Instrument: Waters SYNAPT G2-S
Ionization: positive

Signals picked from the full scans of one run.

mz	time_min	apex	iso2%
416.264	2.49	4.9e2	-
633.685	2.49	4.6e2	-
300.143	2.49	4.3e2	-
537.164	2.49	4.2e2	-
339.080	2.49	4.2e2	-
222.113	2.49	4.0e2	-
239.139	2.51	1.5e3	-
720.714	2.51	1.2e3	-
712.203	2.51	7.6e2	-
355.052	2.51	6.4e2	-
339.076	2.51	4.8e2	-
160.076	2.52	1.7e3	-
134.097	2.52	1.2e3	-
641.694	2.52	8.3e2	-
335.123	2.52	6.3e2	-
267.081	2.52	5.4e2	-
476.139	2.52	4.3e2	-
152.071	2.54	1.4e3	-
172.097	2.54	1.0e3	-
808.758	2.54	6.8e2	-
355.070	2.54	5.9e2	-
231.113	2.54	4.5e2	-
164.057	2.54	3.9e2	-
799.739	2.56	1.3e3	-
156.066	2.56	9.4e2	-
212.128	2.56	9.3e2	-
240.160	2.56	8.7e2	-
154.098	2.56	6.1e2	-
146.096	2.56	5.2e2	-
240.104	2.56	4.9e2	-
344.242	2.56	4.3e2	-
252.125	2.56	4.1e2	-
686.200	2.57	2.2e3	-
140.107	2.57	7.1e2	-
836.234	2.57	6.3e2	-
179.070	2.57	6.1e2	-
688.200	2.57	5.6e2	-
209.129	2.57	4.3e2	-
761.219	2.59	1.1e3	-
110.060	2.59	5.2e2	-
